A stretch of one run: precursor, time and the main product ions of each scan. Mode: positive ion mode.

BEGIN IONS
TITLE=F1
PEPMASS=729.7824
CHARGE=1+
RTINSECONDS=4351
390.452 15
391.456 14
463.664 11
477.733 11
505.704 12
519.744 15
547.766 12
561.773 10
603.843 11
631.970 12
659.910 10
673.907 15
711.137 17
711.976 100
END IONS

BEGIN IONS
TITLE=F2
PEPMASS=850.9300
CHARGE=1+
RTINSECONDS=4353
549.857 2
551.687 8
563.737 5
577.786 14
579.778 3
796.026 6
815.134 9
816.142 13
832.265 4
833.164 100
834.157 9
END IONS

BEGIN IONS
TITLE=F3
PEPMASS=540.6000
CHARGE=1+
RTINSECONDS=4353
149.077 10
171.941 11
283.320 15
284.323 15
297.673 12
300.326 51
301.329 100
302.332 55
350.815 10
368.757 10
420.870 14
END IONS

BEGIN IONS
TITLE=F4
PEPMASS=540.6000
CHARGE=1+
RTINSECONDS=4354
303.870 23
357.663 23
366.667 25
369.661 25
422.827 16
423.883 13
451.715 16
480.915 23
482.752 17
493.710 38
494.927 29
521.984 43
522.687 100
523.610 73
END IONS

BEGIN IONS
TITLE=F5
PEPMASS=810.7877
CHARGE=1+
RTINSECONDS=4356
135.081 51
149.096 55
155.838 35
184.073 100
222.902 27
230.204 26
262.918 28
388.724 26
430.803 28
509.711 29
517.445 75
593.499 28
729.981 26
792.829 59
END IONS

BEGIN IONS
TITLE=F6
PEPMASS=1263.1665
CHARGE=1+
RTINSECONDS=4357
561.891 45
605.016 23
650.889 64
652.916 94
678.995 58
680.875 64
703.082 22
730.990 28
895.027 22
967.192 24
1227.485 24
1233.615 28
1244.763 50
1245.497 100
END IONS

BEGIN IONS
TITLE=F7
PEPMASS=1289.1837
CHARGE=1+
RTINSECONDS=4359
474.577 25
587.730 24
652.898 34
728.939 26
729.894 26
951.121 27
1118.325 21
1160.305 24
1230.527 55
1232.597 34
1243.763 25
1255.236 32
1272.589 100
1273.790 26
END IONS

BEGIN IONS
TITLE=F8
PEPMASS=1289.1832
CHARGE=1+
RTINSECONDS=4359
402.495 13
587.832 13
638.053 16
652.066 16
678.872 14
680.924 23
684.891 13
702.809 22
741.077 10
854.190 10
951.348 16
1101.229 11
1253.625 20
1271.434 100
END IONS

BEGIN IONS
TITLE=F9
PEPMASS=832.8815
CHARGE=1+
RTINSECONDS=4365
106.928 6
132.041 5
184.073 100
185.076 10
203.139 10
245.194 6
262.825 6
280.034 5
295.723 5
348.029 6
538.590 10
539.594 12
699.290 6
815.872 6
END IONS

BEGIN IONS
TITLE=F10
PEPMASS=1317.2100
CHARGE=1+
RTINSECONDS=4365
587.815 50
610.957 19
678.772 29
680.080 83
681.124 61
702.956 36
739.693 47
740.813 20
755.921 27
793.272 19
979.455 39
1044.135 20
1299.673 100
1300.518 24
END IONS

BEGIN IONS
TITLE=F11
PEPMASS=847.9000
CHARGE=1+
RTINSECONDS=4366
95.086 4
109.101 6
123.117 4
184.073 100
185.077 4
217.121 4
245.237 4
282.317 4
548.584 7
552.599 5
637.127 3
672.005 3
798.836 3
829.900 4
END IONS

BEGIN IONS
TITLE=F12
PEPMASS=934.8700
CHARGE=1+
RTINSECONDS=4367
550.704 26
578.730 42
579.739 31
605.778 43
606.781 77
607.796 61
632.799 64
633.813 98
634.816 100
635.820 98
660.830 51
661.825 52
917.052 30
918.103 65
END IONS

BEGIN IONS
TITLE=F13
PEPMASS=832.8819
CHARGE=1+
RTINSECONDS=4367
97.101 3
109.100 3
123.116 3
141.074 2
184.073 100
185.078 4
203.139 16
204.141 3
221.145 2
243.174 3
459.050 2
538.590 10
802.600 2
814.869 5
END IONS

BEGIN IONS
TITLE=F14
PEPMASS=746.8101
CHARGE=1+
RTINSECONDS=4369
97.101 2
109.101 2
123.117 2
184.073 100
284.294 3
340.358 4
564.643 7
605.549 5
746.812 47
END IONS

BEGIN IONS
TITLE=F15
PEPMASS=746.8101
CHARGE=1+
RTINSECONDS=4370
184.110 36
422.659 5
564.874 86
565.858 4
603.854 5
605.767 100
648.939 4
687.393 8
688.897 6
702.981 4
710.990 9
712.048 12
728.906 77
729.968 83
END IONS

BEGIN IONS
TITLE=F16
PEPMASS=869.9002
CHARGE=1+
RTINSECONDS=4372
435.666 4
561.688 5
730.021 3
744.030 3
772.106 3
782.184 6
796.187 3
810.104 5
812.119 9
814.159 4
824.192 6
834.246 10
852.110 100
853.376 4
END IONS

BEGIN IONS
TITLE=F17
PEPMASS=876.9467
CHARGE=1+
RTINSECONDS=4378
551.788 7
575.833 9
576.862 7
577.788 100
603.778 49
605.876 8
608.897 7
816.379 10
824.267 13
841.330 9
842.199 82
843.192 7
859.057 69
860.180 87
END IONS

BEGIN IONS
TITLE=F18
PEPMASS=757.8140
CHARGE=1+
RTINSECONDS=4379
281.139 9
503.339 10
505.675 11
533.796 9
547.827 9
561.756 9
575.910 9
603.800 10
617.894 8
631.891 10
645.939 8
674.013 12
701.948 8
739.990 100
END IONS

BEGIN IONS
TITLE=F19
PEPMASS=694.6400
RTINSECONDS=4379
282.314 8
338.378 14
339.381 12
352.392 12
353.396 17
356.388 95
357.392 100
358.394 12
675.759 12
END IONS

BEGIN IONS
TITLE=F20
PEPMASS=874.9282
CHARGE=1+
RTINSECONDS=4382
550.735 8
575.827 11
577.742 3
638.012 6
638.931 16
689.725 5
801.102 5
822.143 9
839.500 13
840.167 100
841.138 5
856.193 12
857.167 50
858.105 38
END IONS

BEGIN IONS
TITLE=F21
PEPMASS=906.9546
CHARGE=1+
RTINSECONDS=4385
521.723 14
549.756 12
577.784 18
579.892 14
605.728 100
607.762 52
633.896 37
635.786 75
661.859 18
663.960 23
842.288 15
872.233 27
889.043 74
890.103 32
END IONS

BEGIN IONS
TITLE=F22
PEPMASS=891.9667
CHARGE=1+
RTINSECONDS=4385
95.085 8
123.118 7
125.096 6
143.106 15
153.862 6
231.007 5
462.911 6
495.154 6
520.848 6
577.102 6
776.165 7
790.790 6
860.857 6
891.966 100
END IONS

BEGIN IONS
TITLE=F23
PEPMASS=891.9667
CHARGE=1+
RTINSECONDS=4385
611.842 2
795.994 2
837.988 4
857.293 12
858.202 9
874.108 4
875.222 100
876.109 6
END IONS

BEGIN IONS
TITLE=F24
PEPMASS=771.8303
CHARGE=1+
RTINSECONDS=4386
491.706 9
519.787 8
603.823 11
617.973 8
630.770 8
631.932 8
645.991 8
659.874 8
674.026 7
702.046 8
714.052 13
716.042 8
753.174 13
754.069 100
END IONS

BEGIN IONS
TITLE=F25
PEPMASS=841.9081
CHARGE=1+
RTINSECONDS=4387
184.067 11
589.835 3
673.721 5
729.091 5
757.988 4
772.038 4
782.080 8
784.116 5
785.106 4
786.087 4
805.966 5
823.270 8
824.103 100
825.045 17
END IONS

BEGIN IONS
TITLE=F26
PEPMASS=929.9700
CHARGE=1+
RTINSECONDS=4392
646.014 4
858.283 4
870.269 8
872.208 9
873.115 41
874.124 37
893.380 4
894.202 15
895.283 7
899.247 5
902.377 5
911.207 29
912.232 100
913.290 43
END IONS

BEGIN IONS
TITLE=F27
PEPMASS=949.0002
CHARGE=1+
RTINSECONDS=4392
593.727 5
633.787 10
646.819 7
647.797 100
648.820 13
649.809 58
650.744 5
675.834 8
676.887 5
677.857 5
893.113 5
914.280 8
931.268 12
932.217 14
END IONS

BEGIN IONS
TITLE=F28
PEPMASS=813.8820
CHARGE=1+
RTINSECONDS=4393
184.134 12
477.676 5
603.871 4
645.832 6
687.985 4
702.034 4
729.990 7
753.974 9
756.011 67
758.017 9
772.061 21
778.101 6
796.049 100
797.134 11
END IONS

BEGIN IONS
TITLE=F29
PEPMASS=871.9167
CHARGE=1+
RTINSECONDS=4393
588.817 3
811.627 3
812.422 5
813.359 3
814.167 9
816.193 4
826.048 3
830.213 5
836.173 18
840.190 3
842.185 3
853.167 12
854.174 100
855.147 6
END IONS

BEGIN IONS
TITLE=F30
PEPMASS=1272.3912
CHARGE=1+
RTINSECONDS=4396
352.394 7
608.670 93
636.702 43
664.733 100
END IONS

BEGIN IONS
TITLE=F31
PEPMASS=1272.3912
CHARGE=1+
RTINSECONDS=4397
608.909 80
609.755 2
636.942 39
664.976 100
END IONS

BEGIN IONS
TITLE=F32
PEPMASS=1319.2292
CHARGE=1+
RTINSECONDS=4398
603.747 23
692.961 19
708.900 70
709.903 17
714.649 19
734.904 26
1079.218 20
1127.843 19
1231.858 36
1258.401 19
1260.617 20
1283.799 17
1301.510 100
1302.543 30
END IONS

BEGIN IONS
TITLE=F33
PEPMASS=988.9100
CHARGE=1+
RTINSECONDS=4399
576.740 10
603.733 26
604.753 54
605.746 22
632.800 13
659.848 8
660.893 16
661.865 11
687.882 39
688.875 100
689.873 54
716.997 12
971.218 47
972.175 34
END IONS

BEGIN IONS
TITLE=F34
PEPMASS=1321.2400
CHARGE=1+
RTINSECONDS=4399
106.929 8
132.008 7
294.053 7
457.172 7
488.474 7
638.660 18
650.251 6
708.596 13
734.619 36
736.637 100
1098.253 7
1269.066 9
1297.852 17
1309.159 8
END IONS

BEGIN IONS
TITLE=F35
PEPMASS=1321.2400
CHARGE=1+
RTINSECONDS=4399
680.802 4
706.866 3
708.874 10
709.992 4
722.947 3
735.022 40
736.999 100
760.978 10
762.982 3
1054.747 4
1261.758 3
1285.350 3
1303.611 14
1316.486 3
END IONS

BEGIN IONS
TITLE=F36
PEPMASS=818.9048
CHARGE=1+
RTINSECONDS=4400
506.864 11
534.893 18
562.922 46
590.984 12
801.282 100
802.275 23
END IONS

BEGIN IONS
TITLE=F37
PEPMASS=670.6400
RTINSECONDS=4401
296.355 10
414.429 28
445.483 8
530.841 21
538.826 8
540.000 17
552.934 45
553.799 93
558.838 8
634.928 13
650.216 12
652.072 33
652.749 100
653.783 38
END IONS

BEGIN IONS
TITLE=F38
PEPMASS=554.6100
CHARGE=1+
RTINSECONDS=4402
268.300 2
269.303 2
282.315 4
283.318 5
296.331 79
297.334 100
298.337 17
300.325 9
301.329 10
324.362 2
325.367 3
535.599 32
536.603 13
554.614 60
END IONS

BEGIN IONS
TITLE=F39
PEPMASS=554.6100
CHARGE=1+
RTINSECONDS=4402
535.888 100
536.833 38
END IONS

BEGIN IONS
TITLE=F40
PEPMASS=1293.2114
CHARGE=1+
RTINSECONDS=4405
652.741 28
680.906 59
681.839 77
695.922 29
706.842 36
708.024 46
708.909 88
709.872 100
931.321 47
1041.983 40
1205.580 25
1234.653 34
1238.834 22
1276.625 75
END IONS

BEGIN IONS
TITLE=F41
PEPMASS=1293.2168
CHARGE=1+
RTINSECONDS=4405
666.830 16
680.831 39
694.854 10
706.956 17
708.872 100
709.702 15
734.903 6
737.039 11
1082.355 6
1233.568 7
1250.909 6
1257.671 8
1274.641 7
1275.711 31
END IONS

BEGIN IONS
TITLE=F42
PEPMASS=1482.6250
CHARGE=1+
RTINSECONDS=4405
352.393 5
506.566 5
507.568 3
534.596 5
535.601 3
562.628 16
563.631 10
590.657 5
664.731 15
665.734 11
800.893 7
801.899 7
818.904 99
819.907 100
END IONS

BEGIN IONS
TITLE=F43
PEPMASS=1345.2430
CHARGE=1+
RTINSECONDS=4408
638.932 45
679.944 41
681.040 77
682.038 54
785.063 59
786.979 52
791.564 41
1285.720 55
1287.776 52
1315.090 50
1315.884 70
1316.778 32
1327.603 86
1328.892 100
END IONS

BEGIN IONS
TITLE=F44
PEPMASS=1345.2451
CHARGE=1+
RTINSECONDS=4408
587.925 24
664.937 33
665.946 43
667.013 55
678.984 25
679.997 100
680.970 93
738.940 28
766.003 22
766.972 25
787.008 24
820.308 25
1326.983 67
1327.770 82
END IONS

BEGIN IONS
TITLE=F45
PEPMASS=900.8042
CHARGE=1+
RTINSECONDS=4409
664.929 100
882.220 7
883.161 9
884.070 2
END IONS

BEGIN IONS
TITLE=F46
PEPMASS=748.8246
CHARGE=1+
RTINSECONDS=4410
97.102 5
111.117 6
116.089 4
180.877 4
184.073 100
207.201 5
272.294 12
300.326 15
328.359 6
354.367 4
356.388 18
534.560 6
540.552 4
730.819 9
END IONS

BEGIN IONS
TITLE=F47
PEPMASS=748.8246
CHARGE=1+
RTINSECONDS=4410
184.200 7
552.879 13
595.092 4
607.818 10
689.002 6
690.847 3
693.257 5
703.005 7
713.026 5
713.892 4
717.130 4
730.369 12
731.184 59
732.036 100
END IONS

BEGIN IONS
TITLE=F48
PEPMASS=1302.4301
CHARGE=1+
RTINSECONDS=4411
352.393 6
353.397 5
636.700 49
637.704 100
638.708 40
646.709 2
647.714 3
664.731 46
665.735 98
666.738 53
1175.138 2
1251.160 4
1264.510 4
1298.073 6
END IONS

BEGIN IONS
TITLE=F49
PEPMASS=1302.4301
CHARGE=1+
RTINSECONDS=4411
636.958 54
637.950 87
638.918 40
664.964 56
665.966 100
666.940 47
667.787 2
END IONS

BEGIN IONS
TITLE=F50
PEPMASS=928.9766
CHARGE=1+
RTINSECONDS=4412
617.901 3
645.083 2
660.925 2
869.288 5
871.234 5
872.167 5
873.200 13
876.237 2
893.182 4
894.194 11
897.178 4
910.317 8
911.291 49
912.236 100
END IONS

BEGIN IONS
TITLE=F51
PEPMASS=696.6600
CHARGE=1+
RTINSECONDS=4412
184.073 69
185.081 67
215.150 82
311.296 100
401.667 59
426.059 82
437.122 75
444.706 71
478.261 72
603.339 64
612.838 70
661.509 72
689.834 74
END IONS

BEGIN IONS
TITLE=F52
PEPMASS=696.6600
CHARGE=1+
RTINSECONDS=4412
372.316 7
464.743 8
510.721 7
578.994 7
605.876 9
606.994 9
608.902 6
620.777 9
635.024 6
636.941 10
638.931 12
678.131 20
678.900 100
679.855 31
END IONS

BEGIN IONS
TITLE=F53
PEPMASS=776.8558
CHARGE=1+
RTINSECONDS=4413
184.073 17
216.232 1
244.264 1
254.284 1
268.300 2
272.295 13
282.315 2
296.331 6
300.326 24
328.357 1
356.389 2
758.848 3
776.858 100
END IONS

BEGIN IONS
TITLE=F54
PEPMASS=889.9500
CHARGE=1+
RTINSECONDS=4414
590.961 2
605.887 3
622.994 2
830.289 2
837.179 4
844.338 2
854.265 4
855.180 19
871.449 8
872.255 21
873.203 100
END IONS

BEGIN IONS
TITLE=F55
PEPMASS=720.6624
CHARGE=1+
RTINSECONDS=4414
95.086 4
184.073 100
296.332 6
300.326 6
338.378 10
352.393 9
354.371 7
356.388 22
380.429 6
384.421 15
396.419 7
576.636 5
664.705 6
702.779 9
END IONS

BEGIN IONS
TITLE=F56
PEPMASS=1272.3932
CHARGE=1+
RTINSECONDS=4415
296.331 2
352.392 7
353.397 5
591.656 3
608.669 51
609.673 94
610.677 46
637.704 7
638.704 3
647.716 3
664.732 41
665.735 100
666.739 57
1246.416 3
END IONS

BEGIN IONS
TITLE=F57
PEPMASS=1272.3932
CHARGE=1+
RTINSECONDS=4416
608.887 46
609.889 81
610.885 34
636.890 3
637.932 6
638.943 3
664.970 52
665.968 100
666.940 50
END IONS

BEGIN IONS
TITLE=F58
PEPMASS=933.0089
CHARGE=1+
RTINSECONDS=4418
577.773 6
633.938 7
858.165 7
870.198 5
875.188 7
876.448 5
877.432 7
878.119 6
880.356 18
897.331 14
898.266 68
914.518 31
915.279 78
916.196 100
END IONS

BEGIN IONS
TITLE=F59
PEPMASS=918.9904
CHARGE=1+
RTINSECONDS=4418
95.086 2
121.101 1
203.144 3
549.901 1
557.404 1
593.670 2
594.653 3
606.649 1
650.711 3
797.854 1
851.885 1
862.419 1
900.997 3
918.999 100
END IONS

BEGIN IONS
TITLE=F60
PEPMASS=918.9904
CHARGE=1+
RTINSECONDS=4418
563.715 5
591.609 4
594.905 12
595.900 4
650.788 8
651.917 5
659.784 4
863.199 4
866.244 13
883.246 9
884.197 100
900.264 17
901.276 52
902.204 78
END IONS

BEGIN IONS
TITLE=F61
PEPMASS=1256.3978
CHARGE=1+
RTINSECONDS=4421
669.865 20
680.874 35
694.840 57
695.790 100
696.733 59
1125.456 25
1141.381 14
1183.364 20
1196.896 21
1197.622 52
1201.404 29
1222.012 22
1239.584 89
1240.661 23
END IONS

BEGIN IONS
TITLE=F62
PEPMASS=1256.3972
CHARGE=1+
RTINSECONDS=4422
652.781 20
653.690 14
669.746 12
680.803 18
681.833 15
694.827 87
695.803 100
723.885 23
1140.561 12
1182.474 14
1196.514 43
1200.449 13
1238.447 80
1239.603 12
END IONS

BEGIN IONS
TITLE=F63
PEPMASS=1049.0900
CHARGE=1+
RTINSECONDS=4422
629.719 4
665.039 5
665.956 3
923.280 2
936.160 2
937.165 11
948.341 3
966.411 3
992.279 11
993.257 100
1000.360 2
1030.367 5
1031.318 16
1032.353 2
END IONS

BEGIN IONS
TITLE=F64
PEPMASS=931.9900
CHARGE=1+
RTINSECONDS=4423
604.845 6
606.805 6
632.913 6
871.245 6
872.173 11
876.149 8
879.174 6
886.317 8
896.251 19
897.319 56
898.195 8
913.431 49
914.302 100
915.227 99
END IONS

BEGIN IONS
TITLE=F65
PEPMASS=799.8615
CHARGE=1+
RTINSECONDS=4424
547.735 13
561.938 10
589.921 11
632.005 10
645.916 13
660.007 11
668.011 22
669.041 35
673.961 13
687.995 11
702.009 10
715.966 14
730.084 11
782.059 100
END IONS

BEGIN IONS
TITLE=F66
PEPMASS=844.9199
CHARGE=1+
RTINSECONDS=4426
532.828 15
588.949 20
590.987 10
608.903 34
659.923 15
747.143 9
787.203 9
809.149 8
810.188 6
826.122 7
827.185 100
828.194 51
END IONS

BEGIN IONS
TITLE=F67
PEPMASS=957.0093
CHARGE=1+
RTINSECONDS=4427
95.085 84
97.101 57
109.101 68
111.116 45
123.117 77
189.132 33
284.295 64
349.009 34
614.819 33
666.707 39
844.893 54
848.885 33
938.985 47
940.003 100
END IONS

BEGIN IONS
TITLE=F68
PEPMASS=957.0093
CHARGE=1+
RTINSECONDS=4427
633.776 3
674.949 3
898.249 4
900.191 4
901.295 4
902.205 4
915.207 3
922.263 15
923.270 3
926.308 4
930.328 3
939.282 23
940.276 100
941.226 34
END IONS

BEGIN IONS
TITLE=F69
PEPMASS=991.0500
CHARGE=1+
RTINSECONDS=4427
577.708 30
578.720 76
579.708 56
605.842 21
606.757 38
607.750 42
634.805 18
688.883 35
689.866 67
690.877 89
691.860 100
716.898 58
717.881 79
974.207 71
END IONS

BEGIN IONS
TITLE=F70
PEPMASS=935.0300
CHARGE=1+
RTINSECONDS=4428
90.892 32
95.086 61
97.101 77
109.101 65
112.924 42
125.096 60
137.132 38
143.106 68
220.249 32
351.860 38
356.384 48
581.091 31
652.059 36
879.769 100
END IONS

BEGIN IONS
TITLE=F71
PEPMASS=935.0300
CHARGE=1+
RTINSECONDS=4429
879.975 8
899.362 11
900.234 12
916.377 5
917.262 100
918.263 6
END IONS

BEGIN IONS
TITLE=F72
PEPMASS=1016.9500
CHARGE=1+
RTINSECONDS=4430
603.746 13
604.732 42
605.754 33
632.834 9
660.849 17
661.848 22
687.881 13
688.856 30
689.871 39
715.887 22
716.921 69
717.935 100
999.529 12
1000.264 64
END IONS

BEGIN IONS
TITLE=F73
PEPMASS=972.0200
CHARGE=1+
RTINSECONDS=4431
577.690 5
687.979 8
689.981 13
715.895 20
912.233 9
914.217 6
915.186 22
916.243 20
936.249 22
937.217 13
939.369 5
953.419 41
954.300 100
955.275 71
END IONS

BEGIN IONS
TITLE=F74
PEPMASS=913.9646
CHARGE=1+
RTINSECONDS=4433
838.108 3
854.159 8
855.184 4
856.185 11
857.279 3
858.180 4
864.229 3
868.216 2
872.212 5
878.192 16
882.305 5
895.266 24
896.211 100
897.138 9
END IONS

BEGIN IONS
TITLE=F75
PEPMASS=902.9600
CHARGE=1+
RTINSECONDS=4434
547.850 6
566.812 16
603.732 30
665.013 6
665.956 38
666.974 100
789.153 5
843.093 6
845.210 8
867.286 7
868.178 20
884.226 13
885.233 55
886.191 61
END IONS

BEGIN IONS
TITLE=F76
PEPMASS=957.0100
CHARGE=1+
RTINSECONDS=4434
815.247 2
883.267 4
896.217 2
897.361 5
899.216 4
900.319 3
901.259 5
920.649 4
921.429 10
922.416 5
929.328 2
938.316 19
939.333 100
940.275 38
END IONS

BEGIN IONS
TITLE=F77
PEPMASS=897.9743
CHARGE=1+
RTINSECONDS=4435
603.827 5
646.054 5
729.847 5
772.109 6
814.215 6
824.119 4
837.572 4
838.333 5
840.310 12
856.216 9
862.246 9
879.303 18
880.237 100
881.265 15
END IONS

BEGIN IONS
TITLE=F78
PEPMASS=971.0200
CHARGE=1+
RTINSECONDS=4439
687.860 10
911.247 5
912.240 2
914.215 6
915.241 8
925.357 4
929.352 3
935.341 5
936.239 8
938.326 3
939.232 3
952.293 13
953.292 50
954.247 100
END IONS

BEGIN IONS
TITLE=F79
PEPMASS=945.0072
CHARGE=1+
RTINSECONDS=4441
659.905 5
661.844 5
687.857 14
831.247 9
885.215 8
888.236 5
889.152 17
899.342 5
909.255 9
910.206 20
913.330 6
926.344 32
927.262 100
928.241 58
END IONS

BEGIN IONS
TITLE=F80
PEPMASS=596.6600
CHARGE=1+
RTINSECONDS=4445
359.357 52
441.673 20
442.678 29
577.946 94
578.952 100
END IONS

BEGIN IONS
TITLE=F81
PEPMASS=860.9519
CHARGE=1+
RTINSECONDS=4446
521.880 4
522.889 3
548.856 5
576.860 7
577.974 4
579.946 3
590.836 4
651.013 3
801.313 3
815.219 4
842.234 10
843.218 88
844.168 100
845.045 4
END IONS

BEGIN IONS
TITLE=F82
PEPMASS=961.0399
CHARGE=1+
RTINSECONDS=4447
577.930 4
634.901 5
635.905 5
661.786 5
899.287 6
900.290 9
901.141 3
903.305 5
905.230 4
908.263 11
926.165 89
942.345 19
943.230 38
944.159 100
END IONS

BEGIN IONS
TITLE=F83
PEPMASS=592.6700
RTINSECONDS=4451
591.664 11
592.384 1
592.430 1
592.471 1
592.517 1
592.675 100
592.865 1
592.908 1
592.953 1
END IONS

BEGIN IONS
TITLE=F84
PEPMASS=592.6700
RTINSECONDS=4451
591.992 13
592.926 100
END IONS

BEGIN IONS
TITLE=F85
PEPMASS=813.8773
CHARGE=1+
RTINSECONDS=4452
184.143 11
505.860 7
519.833 8
547.851 7
575.921 10
632.023 9
646.023 7
660.043 7
701.933 7
716.014 10
730.078 8
744.101 9
758.051 7
796.104 100
END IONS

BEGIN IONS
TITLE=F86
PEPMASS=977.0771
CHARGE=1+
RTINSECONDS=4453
577.772 10
605.836 2
675.935 5
677.927 12
689.939 3
703.900 11
705.984 3
922.090 4
941.362 12
942.406 10
958.428 7
959.346 100
960.354 7
END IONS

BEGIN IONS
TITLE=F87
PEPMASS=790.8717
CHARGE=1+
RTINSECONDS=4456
184.171 4
534.833 6
535.796 4
592.973 8
605.756 79
636.958 3
666.995 6
730.963 5
745.107 9
756.030 4
759.019 3
761.605 4
773.042 63
774.089 100
END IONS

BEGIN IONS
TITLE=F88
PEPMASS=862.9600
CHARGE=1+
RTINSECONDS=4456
171.113 1
534.599 1
548.612 1
549.613 3
577.642 1
590.667 1
605.670 2
732.786 1
746.809 1
760.818 1
774.839 2
843.946 5
844.943 3
862.964 100
END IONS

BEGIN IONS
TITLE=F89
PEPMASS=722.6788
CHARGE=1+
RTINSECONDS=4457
100.046 17
133.086 42
184.073 27
248.758 16
252.800 19
269.190 18
296.163 20
338.378 41
576.643 22
632.705 100
END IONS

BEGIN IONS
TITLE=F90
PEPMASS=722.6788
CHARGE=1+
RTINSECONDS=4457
369.445 100
370.264 3
576.902 4
604.655 2
632.915 12
663.375 2
704.148 6
705.082 15
705.792 24
END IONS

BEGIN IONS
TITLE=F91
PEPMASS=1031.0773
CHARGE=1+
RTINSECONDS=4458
95.086 21
184.073 100
245.131 17
300.289 42
356.070 18
636.258 19
768.490 24
779.425 17
928.933 19
END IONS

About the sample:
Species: Homo sapiens
MS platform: LTQ Orbitrap Velos
Preparation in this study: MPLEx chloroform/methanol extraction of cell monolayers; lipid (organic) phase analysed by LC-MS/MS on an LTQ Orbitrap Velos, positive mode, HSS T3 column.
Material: primary human airway epithelial cells
Time: 12 h
Method: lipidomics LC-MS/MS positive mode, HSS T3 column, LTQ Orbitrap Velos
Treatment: mock infection
Data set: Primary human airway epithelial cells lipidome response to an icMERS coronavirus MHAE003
